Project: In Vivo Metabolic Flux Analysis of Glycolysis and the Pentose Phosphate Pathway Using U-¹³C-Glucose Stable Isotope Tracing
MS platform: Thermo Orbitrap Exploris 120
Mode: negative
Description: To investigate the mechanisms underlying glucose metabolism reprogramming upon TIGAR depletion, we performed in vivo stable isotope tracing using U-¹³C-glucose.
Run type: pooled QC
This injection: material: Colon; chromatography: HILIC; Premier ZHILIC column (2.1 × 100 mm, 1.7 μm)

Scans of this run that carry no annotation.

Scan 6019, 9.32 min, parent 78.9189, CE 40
strong (>30%): 78.919
medium (5-30%): 53.897

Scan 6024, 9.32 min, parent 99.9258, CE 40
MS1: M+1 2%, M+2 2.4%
strong (>30%): 99.926
medium (5-30%): 75.715

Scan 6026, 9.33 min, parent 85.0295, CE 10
strong (>30%): 85.030
medium (5-30%): 57.993

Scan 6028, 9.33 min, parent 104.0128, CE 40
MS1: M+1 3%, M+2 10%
strong (>30%): 104.013
weak (<5%): 51.974 63.022 63.093 65.984 69.980 70.004 70.994 72.075 73.033 79.084 79.916 87.999 101.135

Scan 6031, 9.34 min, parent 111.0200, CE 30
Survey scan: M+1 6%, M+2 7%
strong (>30%): 111.020
medium (5-30%): 76.958

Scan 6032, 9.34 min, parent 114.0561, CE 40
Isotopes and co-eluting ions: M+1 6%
strong (>30%): 114.056
medium (5-30%): 86.774 89.866 97.932

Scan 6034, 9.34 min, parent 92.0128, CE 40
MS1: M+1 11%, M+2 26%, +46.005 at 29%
strong (>30%): 65.015 66.010
medium (5-30%): 51.393 60.100 88.362

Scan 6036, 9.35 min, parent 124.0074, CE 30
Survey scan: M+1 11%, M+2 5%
strong (>30%): 79.957 124.007
weak (<5%): 106.048

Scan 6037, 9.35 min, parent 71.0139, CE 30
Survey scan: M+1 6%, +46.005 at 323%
strong (>30%): 71.014
medium (5-30%): 59.257

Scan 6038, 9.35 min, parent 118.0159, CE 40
strong (>30%): 100.926 118.016
medium (5-30%): 66.010 74.025 90.010
weak (<5%): 58.068 76.970

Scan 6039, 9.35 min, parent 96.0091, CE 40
strong (>30%): 77.970 96.009
medium (5-30%): 66.922

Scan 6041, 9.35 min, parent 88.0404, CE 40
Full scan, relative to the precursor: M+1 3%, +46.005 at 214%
strong (>30%): 88.040

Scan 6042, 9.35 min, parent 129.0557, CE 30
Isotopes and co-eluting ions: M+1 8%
strong (>30%): 60.097 72.398 129.056

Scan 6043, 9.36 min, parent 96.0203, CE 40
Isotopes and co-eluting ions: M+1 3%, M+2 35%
strong (>30%): 96.020
medium (5-30%): 77.970
weak (<5%): 51.710 52.522 82.302

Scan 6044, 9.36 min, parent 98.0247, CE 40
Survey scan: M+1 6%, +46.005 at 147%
strong (>30%): 98.025
medium (5-30%): 51.238 58.595 68.063

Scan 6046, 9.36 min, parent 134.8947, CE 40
strong (>30%): 134.895
medium (5-30%): 66.010 99.926
weak (<5%): 92.026 93.021 108.032

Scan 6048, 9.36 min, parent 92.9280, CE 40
strong (>30%): 65.015 66.010 92.928
medium (5-30%): 58.081 64.007

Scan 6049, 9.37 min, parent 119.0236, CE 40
strong (>30%): 66.010 76.970
medium (5-30%): 60.975 61.988 92.013 93.021 94.981 101.006 101.924
weak (<5%): 75.877 98.132

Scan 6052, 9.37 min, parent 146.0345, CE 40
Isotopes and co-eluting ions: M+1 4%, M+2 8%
strong (>30%): 61.988 66.010 146.036
medium (5-30%): 89.116 92.013 100.129 117.021 118.016 119.024

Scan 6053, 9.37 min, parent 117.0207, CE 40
strong (>30%): 99.926
medium (5-30%): 117.021

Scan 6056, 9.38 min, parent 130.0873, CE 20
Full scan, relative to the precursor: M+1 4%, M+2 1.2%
strong (>30%): 130.087
weak (<5%): 70.830 99.538 104.463

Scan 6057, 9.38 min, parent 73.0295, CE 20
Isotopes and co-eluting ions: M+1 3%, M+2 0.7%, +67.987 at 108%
strong (>30%): 57.318

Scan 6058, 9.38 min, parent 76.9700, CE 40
strong (>30%): 76.970

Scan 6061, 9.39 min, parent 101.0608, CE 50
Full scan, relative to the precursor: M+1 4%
strong (>30%): 100.946 101.061
medium (5-30%): 100.926

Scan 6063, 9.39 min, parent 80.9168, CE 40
strong (>30%): 80.917
medium (5-30%): 56.780 69.853

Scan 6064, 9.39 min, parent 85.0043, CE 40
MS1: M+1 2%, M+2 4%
strong (>30%): 67.021 75.345

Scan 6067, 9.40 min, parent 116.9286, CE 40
strong (>30%): 90.010 100.926
medium (5-30%): 64.007 66.010 108.846

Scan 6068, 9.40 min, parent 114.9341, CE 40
strong (>30%): 114.934
medium (5-30%): 97.932
weak (<5%): 108.347

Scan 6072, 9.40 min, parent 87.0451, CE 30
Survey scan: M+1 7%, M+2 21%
strong (>30%): 87.045
medium (5-30%): 74.421

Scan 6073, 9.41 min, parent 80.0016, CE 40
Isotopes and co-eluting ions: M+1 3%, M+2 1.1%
strong (>30%): 80.002
weak (<5%): 78.849
